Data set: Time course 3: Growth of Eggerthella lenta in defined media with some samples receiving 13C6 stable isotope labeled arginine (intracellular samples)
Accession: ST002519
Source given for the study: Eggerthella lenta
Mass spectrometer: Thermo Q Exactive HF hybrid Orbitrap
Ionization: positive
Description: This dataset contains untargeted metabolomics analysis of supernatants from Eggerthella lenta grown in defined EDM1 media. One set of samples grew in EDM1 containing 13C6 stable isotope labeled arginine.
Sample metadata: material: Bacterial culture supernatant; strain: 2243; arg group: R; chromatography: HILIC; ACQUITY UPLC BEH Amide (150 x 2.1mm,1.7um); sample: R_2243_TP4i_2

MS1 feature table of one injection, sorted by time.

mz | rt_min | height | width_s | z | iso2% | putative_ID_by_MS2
221.1701 | 6.18 | 1.3e6 | 4 | 2 | - |
60.0559 | 6.19 | 6.7e6 | 3 | 1 | - |
72.0809 | 6.19 | 7.9e5 | 3 | - | - |
60.0559 | 6.21 | 8.6e6 | 2 | 1 | - |
76.0758 | 6.27 | 1.2e6 | 3 | 1 | - |
116.0707 | 6.31 | 1.0e6 | 6 | - | - |
158.0272 | 6.35 | 6.4e6 | 5 | - | - |
164.1284 | 6.43 | 1.2e7 | 3 | 1 | - | C7H18NO3+
158.0272 | 6.44 | 6.9e6 | 27 | - | - |
141.0007 | 6.44 | 2.8e6 | 80 | - | - |
116.0708 | 6.44 | 9.7e5 | 6 | - | - |
72.0809 | 6.44 | 7.4e5 | 5 | - | - |
118.0654 | 6.48 | 3.9e6 | 2 | - | - |
150.1127 | 6.52 | 1.1e6 | 4 | 1 | - |
116.0708 | 6.55 | 9.3e5 | 6 | - | - |
87.0918 | 6.57 | 2.1e6 | 43 | 1 | - | C4H11N2+
100.0759 | 6.69 | 1.8e6 | 3 | - | - |
214.0804 | 6.71 | 1.1e6 | 24 | - | - |
116.0708 | 6.74 | 1.1e6 | 12 | - | - |
188.0709 | 6.79 | 3.9e6 | 4 | 1 | - |
103.0543 | 6.80 | 1.1e6 | 2 | 1 | - |
72.0809 | 6.80 | 7.6e5 | 10 | - | - |
166.0864 | 6.81 | 6.4e7 | 3 | 1 | - | C9H12NO2+
120.0809 | 6.82 | 2.1e7 | 3 | 1 | - | C8H10N+
241.9984 | 6.82 | 4.3e6 | 3 | 1 | 14 |
121.0843 | 6.82 | 1.8e6 | 3 | 1 | - |
100.0758 | 6.82 | 1.5e6 | 9 | - | - |
122.9247 | 6.86 | 1.5e7 | 4 | 1 | 15 |
252.0459 | 6.86 | 7.0e6 | 6 | 1 | 8 |
206.8862 | 6.86 | 2.5e6 | 4 | 1 | 23 |
290.8477 | 6.86 | 2.1e6 | 6 | 1 | 26 |
87.0924 | 6.93 | 8.6e5 | 4 | - | - |
132.1020 | 6.93 | 2.0e8 | 2 | 1 | - |
133.1054 | 6.93 | 1.3e7 | 2 | 1 | - |
208.0141 | 6.93 | 1.3e6 | 4 | 1 | 14 |
87.0999 | 6.95 | 2.8e6 | 4 | 1 | - |
116.0708 | 6.95 | 1.1e6 | 12 | - | - |
106.0864 | 6.97 | 4.4e6 | 5 | 1 | - | Diethanolamine, C4H11NO2 [M+H]+
214.1016 | 7.02 | 8.3e5 | 49 | 1 | - |
158.0273 | 7.04 | 5.0e6 | 26 | - | - |
72.0809 | 7.05 | 6.9e5 | 8 | - | - |
116.0708 | 7.09 | 1.4e6 | 10 | - | - |
132.1021 | 7.13 | 5.9e7 | 3 | 1 | - | C6H14NO2+
118.0864 | 7.13 | 4.5e6 | 5 | 1 | - |
133.1054 | 7.13 | 3.9e6 | 4 | 1 | - |
115.0868 | 7.15 | 1.7e7 | 3 | 1 | - | C5H11N2O+
118.0654 | 7.15 | 2.6e6 | 5 | - | - |
70.0653 | 7.15 | 7.9e5 | 4 | 1 | - |
72.0809 | 7.17 | 7.9e5 | 10 | - | - |
115.0868 | 7.26 | 8.8e5 | 7 | - | - | C5H11N2O+
214.0851 | 7.28 | 1.8e6 | 3 | - | - |
115.0868 | 7.34 | 8.0e5 | 7 | - | - | C5H11N2O+
214.1019 | 7.34 | 7.6e5 | 12 | 1 | - |
150.0585 | 7.36 | 1.7e7 | 3 | 1 | 5 | Methionine, C5H11NO2S [M+H]+
133.0320 | 7.36 | 3.3e6 | 4 | 1 | 4 | C5H9O2S+
123.0555 | 7.38 | 1.0e6 | 3 | 1 | - | C6H7N2O+
118.0865 | 7.39 | 1.4e6 | 5 | - | - |
118.0653 | 7.43 | 2.4e6 | 16 | - | - |
146.0926 | 7.55 | 1.1e6 | 3 | 1 | - | C5H12N3O2+
115.0868 | 7.61 | 1.1e6 | 7 | - | - | C5H11N2O+
70.0653 | 7.62 | 2.9e6 | 3 | - | - |
132.1133 | 7.62 | 8.0e5 | 3 | 1 | - |
226.9518 | 7.67 | 3.5e6 | 5 | 1 | - |
90.9768 | 7.67 | 2.7e6 | 3 | - | - |
236.0719 | 7.67 | 1.5e6 | 6 | 1 | 4 |
162.0504 | 7.68 | 3.3e6 | 4 | 1 | - |
158.9644 | 7.68 | 1.0e6 | 5 | - | - |
116.0652 | 7.68 | 8.3e5 | 6 | - | - |
64.0160 | 7.68 | 7.2e5 | 5 | - | - |
118.0863 | 7.69 | 3.2e7 | 6 | 1 | - |
72.0809 | 7.69 | 8.9e6 | 6 | 1 | - |
70.0653 | 7.69 | 7.3e6 | 4 | 1 | 1 |
228.0223 | 7.69 | 1.1e6 | 5 | 1 | - |
160.0347 | 7.70 | 6.0e6 | 6 | 1 | - |
90.9768 | 7.70 | 2.1e6 | 3 | - | - |
116.0707 | 7.71 | 2.0e8 | 6 | 1 | - |
117.0740 | 7.71 | 1.1e7 | 6 | 1 | 1 |
158.0927 | 7.71 | 1.4e6 | 6 | 1 | 2 |
143.0817 | 7.71 | 8.3e5 | 9 | 1 | - | C6H11N2O2+
100.0759 | 7.72 | 1.5e6 | 4 | - | - |
70.0653 | 7.73 | 7.2e6 | 3 | 1 | - |
132.1021 | 7.75 | 5.1e6 | 32 | - | - | C6H14NO2+
70.0653 | 7.77 | 1.6e6 | 4 | - | - |
87.0918 | 7.77 | 8.3e5 | 22 | - | - |
141.0006 | 7.78 | 2.6e6 | 23 | - | - |
158.0272 | 7.80 | 6.3e6 | 15 | - | - |
122.0813 | 7.84 | 1.3e6 | 4 | 1 | - |
72.0810 | 7.86 | 1.0e6 | 3 | - | - |
158.0272 | 7.86 | 6.1e6 | 6 | - | - |
118.0653 | 7.87 | 3.2e6 | 3 | - | - |
116.0708 | 7.92 | 4.3e6 | 9 | - | - |
118.0654 | 7.96 | 3.7e6 | 3 | - | - |
214.0852 | 8.01 | 2.6e6 | 10 | - | - |
100.0758 | 8.02 | 2.0e6 | 29 | - | - |
152.0708 | 8.02 | 2.0e6 | 9 | 1 | - | C8H10NO2+
74.0602 | 8.18 | 5.3e6 | 2 | 1 | - |
120.0657 | 8.19 | 7.2e7 | 4 | 1 | 1 | C4H10NO3+
102.0551 | 8.19 | 1.1e7 | 4 | 1 | - |
120.0657 | 8.20 | 7.5e7 | 3 | 1 | 1 | C4H10NO3+
102.0551 | 8.20 | 1.2e7 | 3 | 1 | - |
74.0602 | 8.20 | 7.1e6 | 2 | 1 | - |
158.0272 | 8.20 | 6.5e6 | 21 | - | - |
132.1022 | 8.20 | 4.3e6 | 2 | - | - |
121.0690 | 8.20 | 3.5e6 | 4 | 1 | - |
142.0477 | 8.20 | 2.5e6 | 4 | 1 | - |
100.0759 | 8.20 | 1.9e6 | 3 | 1 | - |
175.1080 | 8.20 | 9.0e5 | 3 | 1 | - |
74.0602 | 8.22 | 6.6e6 | 3 | 1 | - |
214.0852 | 8.24 | 2.4e6 | 4 | - | - |
157.1702 | 8.29 | 7.0e6 | 4 | 1 | - |
175.1080 | 8.34 | 4.0e6 | 3 | 1 | - |
214.0803 | 8.35 | 1.2e6 | 25 | - | - |
115.0868 | 8.35 | 7.0e5 | 21 | - | - |
141.0006 | 8.36 | 2.7e6 | 28 | - | - |
214.0851 | 8.37 | 2.6e6 | 15 | - | - |
158.0272 | 8.44 | 6.6e6 | 10 | - | - |
77.0389 | 8.44 | 7.6e5 | 7 | 1 | - |
100.0758 | 8.46 | 2.1e6 | 36 | - | - |
72.0809 | 8.46 | 9.2e5 | 23 | - | - |
77.0389 | 8.51 | 7.5e5 | 8 | - | - |
218.1251 | 8.52 | 5.6e6 | 3 | 1 | - | C7H16N5O3+
147.0766 | 8.53 | 2.1e7 | 7 | 1 | - | Glutamine, C5H10N2O3 [M+H]+
130.0501 | 8.53 | 1.2e7 | 7 | 1 | 1 |
169.0587 | 8.53 | 2.0e6 | 6 | 1 | - |
84.0445 | 8.53 | 1.6e6 | 7 | 1 | - |
116.0709 | 8.53 | 1.2e6 | 3 | - | - |
158.0272 | 8.59 | 7.2e6 | 20 | - | - |
217.1549 | 8.59 | 2.7e6 | 3 | 1 | - |
106.0500 | 8.60 | 2.2e7 | 4 | 1 | 1 | C3H8NO3+
60.0446 | 8.60 | 2.4e6 | 4 | 1 | - |
88.0394 | 8.60 | 1.5e6 | 4 | 1 | - |
128.0320 | 8.60 | 9.0e5 | 3 | - | - |
118.0653 | 8.62 | 3.7e6 | 81 | - | - |
77.0389 | 8.66 | 7.3e5 | 7 | 1 | - |
116.0709 | 8.67 | 9.8e5 | 4 | - | - |
214.0994 | 8.68 | 1.1e6 | 33 | - | - |
148.0606 | 8.71 | 1.9e7 | 3 | 1 | 1 | glutamic acid, C5H9NO4 [M+H]+
130.0501 | 8.71 | 3.7e6 | 3 | 1 | - |
84.0445 | 8.71 | 1.5e6 | 3 | 1 | - | C4H6NO+
102.0551 | 8.71 | 7.1e5 | 3 | - | - |
237.1602 | 8.73 | 1.5e6 | 4 | 1 | - | C13H21N2O2+
373.1811 | 8.74 | 2.0e6 | 2 | - | - | C12H26N6NaO6+
115.0867 | 8.74 | 1.9e6 | 2 | - | - |
351.1992 | 8.76 | 1.7e7 | 5 | 1 | 2 | C12H27N6O6+
116.0708 | 8.76 | 5.1e6 | 5 | 1 | - |
176.1031 | 8.77 | 4.2e8 | 4 | 1 | 1 |
159.0766 | 8.77 | 1.7e8 | 4 | 1 | 1 | C6H11N2O3+
113.0711 | 8.77 | 1.3e7 | 4 | 1 | - | C5H9N2O+
177.1005 | 8.77 | 4.1e6 | 4 | 1 | - |
114.0551 | 8.77 | 2.3e6 | 4 | 1 | - | C5H8NO2+
160.0738 | 8.77 | 1.1e6 | 4 | - | - |
158.0927 | 8.77 | 1.0e6 | 4 | 1 | - |
70.0652 | 8.77 | 2.2e6 | 4 | 1 | - |
115.0868 | 8.79 | 4.7e6 | 6 | 1 | - |
72.0809 | 8.80 | 8.6e5 | 37 | - | - |
198.0852 | 8.84 | 1.2e7 | 5 | 1 | - |
373.1811 | 8.84 | 3.1e6 | 5 | 1 | 2 | C12H26N6NaO6+
115.0868 | 8.84 | 2.6e6 | 7 | - | - | C5H11N2O+
214.0603 | 8.84 | 1.5e6 | 5 | 1 | 7 |
494.8124 | 8.89 | 7.7e5 | 3 | - | - |
115.0868 | 8.96 | 1.1e6 | 8 | - | - | C5H11N2O+
158.0272 | 8.98 | 6.6e6 | 10 | - | - |
116.0708 | 8.99 | 1.5e6 | 6 | - | - | C5H9NO2 [M+H]+
77.0389 | 8.99 | 7.1e5 | 4 | - | - |
325.0436 | 9.04 | 7.4e5 | 4 | 1 | - |
214.0851 | 9.08 | 2.8e6 | 13 | - | - |
77.0389 | 9.09 | 7.4e5 | 4 | - | - |
158.0272 | 9.14 | 7.1e6 | 20 | - | - |
352.0637 | 9.14 | 1.8e6 | 3 | 1 | 7 | C11H18N3O6S2+
77.0389 | 9.14 | 7.8e5 | 6 | - | - |
116.0709 | 9.19 | 9.3e5 | 4 | - | - | C5H10NO2+
144.9824 | 9.21 | 7.4e5 | 13 | 1 | 42 |
98.9843 | 9.24 | 2.0e6 | 6 | - | - |
214.0851 | 9.28 | 3.0e6 | 14 | - | - |
100.0758 | 9.28 | 2.2e6 | 21 | - | - |
77.0389 | 9.28 | 8.1e5 | 16 | - | - |
118.0654 | 9.31 | 2.9e6 | 4 | - | - |
214.0804 | 9.34 | 1.5e6 | 23 | - | - |
110.0714 | 9.36 | 8.8e5 | 3 | - | - | C5H8N3+
110.0715 | 9.43 | 2.1e6 | 4 | 1 | - | C5H8N3+
72.0809 | 9.43 | 8.0e5 | 4 | 1 | - |
156.0770 | 9.44 | 2.0e7 | 5 | 1 | 1 | histidine, C6H9N3O2 [M+H]+
175.1191 | 9.45 | 2.5e8 | 4 | 1 | - | Arginine, C6H14N4O2 [M+H]+
176.1164 | 9.45 | 3.5e6 | 4 | 1 | - |
181.1393 | 9.45 | 2.1e6 | 4 | - | - |
70.0653 | 9.45 | 1.0e6 | 5 | 1 | - |
158.0273 | 9.47 | 7.1e6 | 18 | - | - |
84.0809 | 9.53 | 3.3e6 | 3 | 1 | - | C5H10N+
176.1033 | 9.53 | 1.9e6 | 5 | 1 | - | C6H14N3O3+
134.0814 | 9.53 | 7.1e5 | 5 | 1 | - |
147.1130 | 9.54 | 2.6e7 | 3 | 1 | - |
130.0865 | 9.54 | 7.5e6 | 3 | 1 | - | C6H12NO2+
70.0653 | 9.56 | 5.5e6 | 2 | 1 | - |
133.1046 | 9.56 | 1.1e6 | 6 | - | - |
133.1252 | 9.56 | 8.1e5 | 2 | - | - |
134.1007 | 9.57 | 1.7e7 | 4 | 1 | - |
265.1875 | 9.57 | 2.9e6 | 5 | 1 | - | C10H25N4O4+
133.1018 | 9.57 | 2.8e6 | 5 | 1 | 46 |
134.0945 | 9.57 | 2.2e6 | 4 | 1 | - |
133.0914 | 9.57 | 2.2e6 | 4 | - | - |
133.0697 | 9.57 | 7.7e5 | 4 | - | - |
133.0876 | 9.57 | 7.6e5 | 3 | - | - |
116.0707 | 9.58 | 2.3e8 | 5 | 1 | - |
115.0869 | 9.58 | 6.6e7 | 5 | 1 | - | C5H11N2O+
117.0741 | 9.58 | 1.3e7 | 4 | 1 | - |
97.0762 | 9.58 | 1.7e6 | 4 | 1 | - | C5H9N2+
133.0898 | 9.58 | 9.0e5 | 4 | - | - |
133.1260 | 9.58 | 8.9e5 | 3 | - | - |
133.1031 | 9.59 | 2.5e6 | 5 | 1 | 53 |
133.0926 | 9.59 | 1.8e6 | 3 | - | - |
133.1067 | 9.59 | 8.2e5 | 4 | - | - |
70.0653 | 9.60 | 8.4e6 | 4 | - | - |
77.0389 | 9.63 | 8.2e5 | 8 | - | - |
72.0809 | 9.64 | 8.0e5 | 14 | - | - |
100.0759 | 9.65 | 1.7e6 | 5 | - | - |
184.9857 | 9.69 | 7.3e5 | 12 | 1 | 35 |
116.0708 | 9.70 | 2.3e7 | 3 | - | - |
158.0272 | 9.76 | 7.4e6 | 17 | - | - |
214.0851 | 9.77 | 2.8e6 | 11 | - | - |
118.0653 | 9.82 | 3.0e6 | 4 | - | - |
115.0869 | 9.84 | 1.3e6 | 4 | - | - | C5H11N2O+
115.0868 | 9.89 | 2.1e6 | 4 | - | - | C5H11N2O+
241.0315 | 9.91 | 1.1e7 | 4 | 1 | 8 | Cystine, C6H12N2O4S2 [M+H]+
175.1193 | 9.91 | 1.2e6 | 3 | 1 | - | Arginine, C6H14N4O2 [M+H]+
156.0770 | 9.91 | 1.1e6 | 4 | 1 | - | histidine, C6H9N3O2 [M+H]+
176.1033 | 9.91 | 7.3e5 | 5 | 1 | - | Citrulline, C6H13N3O3 [M+H]+
72.0809 | 9.92 | 7.8e5 | 11 | - | - |
115.0868 | 9.93 | 1.6e6 | 4 | - | - | C5H11N2O+
158.0272 | 9.94 | 7.6e6 | 13 | - | - |
77.0389 | 9.96 | 8.6e5 | 16 | 1 | - |
77.0389 | 10.01 | 8.3e5 | 3 | - | - |
77.0389 | 10.07 | 8.0e5 | 4 | - | - |
115.0868 | 10.08 | 1.1e6 | 24 | - | - | C5H11N2O+
72.0809 | 10.11 | 8.7e5 | 9 | - | - |
77.0389 | 10.14 | 8.4e5 | 6 | - | - |
214.0851 | 10.23 | 2.8e6 | 22 | - | - |
72.0809 | 10.23 | 8.2e5 | 7 | - | - |
141.0006 | 10.29 | 3.2e6 | 119 | - | - |
116.0709 | 10.37 | 1.2e6 | 4 | - | - | C5H9NO2 [M+H]+
115.0868 | 10.38 | 9.1e5 | 3 | - | - | C5H11N2O+
214.0850 | 10.41 | 2.7e6 | 15 | - | - |
77.0389 | 10.41 | 8.4e5 | 7 | - | - |
214.0803 | 10.51 | 1.5e6 | 15 | - | - |
77.0389 | 10.54 | 8.4e5 | 11 | - | - |
84.9598 | 10.55 | 1.0e6 | 8 | - | - |
116.0708 | 10.57 | 1.4e6 | 11 | - | - | C5H9NO2 [M+H]+
115.0868 | 10.57 | 9.8e5 | 11 | - | - | C5H11N2O+
125.9865 | 10.59 | 1.3e6 | 23 | - | - |
84.9598 | 10.59 | 1.0e6 | 3 | - | - |
158.0272 | 10.65 | 8.4e6 | 25 | - | - |
84.9599 | 10.65 | 1.0e6 | 9 | - | - |
214.0994 | 10.75 | 1.5e6 | 11 | 1 | - |
84.9599 | 10.75 | 9.0e5 | 9 | - | - |
116.0708 | 10.77 | 1.4e6 | 11 | - | - | C5H9NO2 [M+H]+
77.0390 | 10.79 | 9.0e5 | 9 | 1 | - |
72.0809 | 10.79 | 8.7e5 | 33 | - | - |
116.0708 | 10.90 | 1.4e6 | 5 | - | - | C5H9NO2 [M+H]+
115.0868 | 10.90 | 9.5e5 | 3 | - | - | C5H11N2O+
72.0809 | 10.90 | 9.0e5 | 11 | - | - |
115.0868 | 10.94 | 8.6e5 | 4 | - | - | C5H11N2O+
116.0707 | 10.98 | 1.2e6 | 3 | - | - |
144.9824 | 10.98 | 9.1e5 | 17 | 1 | 45 |
77.0389 | 10.99 | 9.3e5 | 7 | - | - |
77.0389 | 11.03 | 9.1e5 | 8 | - | - |
214.1019 | 11.04 | 1.2e6 | 43 | 1 | - |
115.0868 | 11.16 | 1.0e6 | 3 | - | - | C5H11N2O+
116.0708 | 11.21 | 1.3e6 | 18 | - | - | C5H9NO2 [M+H]+
77.0389 | 11.24 | 8.6e5 | 3 | 1 | - |
115.0868 | 11.25 | 1.0e6 | 6 | - | - | C5H11N2O+
116.0708 | 11.32 | 1.3e6 | 7 | - | - | C5H9NO2 [M+H]+
115.0868 | 11.38 | 1.0e6 | 7 | - | - | C5H11N2O+
72.0809 | 11.38 | 8.3e5 | 3 | - | - |
141.0007 | 11.40 | 3.5e6 | 74 | 1 | - |
77.0389 | 11.40 | 9.3e5 | 8 | - | - |
158.0271 | 11.41 | 8.6e6 | 13 | - | - |
116.0708 | 11.41 | 1.2e6 | 3 | - | - | C5H9NO2 [M+H]+
115.0868 | 11.41 | 1.0e6 | 4 | - | - | C5H11N2O+
116.0708 | 11.45 | 1.4e6 | 16 | - | - | C5H9NO2 [M+H]+
115.0870 | 11.45 | 1.0e6 | 4 | - | - | C5H11N2O+
95.0493 | 11.49 | 7.0e5 | 9 | - | - | C6H7O+
77.0389 | 11.54 | 9.6e5 | 4 | 1 | - |
95.0492 | 11.60 | 7.1e5 | 9 | - | - | C6H7O+
158.0272 | 11.65 | 8.1e6 | 11 | - | - |
115.0868 | 11.69 | 1.2e6 | 9 | - | - | C5H11N2O+
72.0809 | 11.69 | 9.3e5 | 14 | - | - |
118.0654 | 11.75 | 2.4e6 | 5 | - | - |
116.0708 | 11.79 | 1.2e6 | 11 | - | - | C5H9NO2 [M+H]+
214.0851 | 11.80 | 2.8e6 | 11 | - | - |
77.0389 | 11.81 | 9.4e5 | 16 | 1 | - |
115.0868 | 11.86 | 1.0e6 | 9 | - | - | C5H11N2O+
144.9824 | 11.88 | 1.1e6 | 22 | - | - |
158.0272 | 11.89 | 8.2e6 | 10 | - | - |
77.0389 | 11.89 | 9.6e5 | 3 | 1 | - |
116.0708 | 11.92 | 1.2e6 | 8 | - | - | C5H9NO2 [M+H]+
115.0868 | 11.92 | 1.1e6 | 4 | - | - | C5H11N2O+
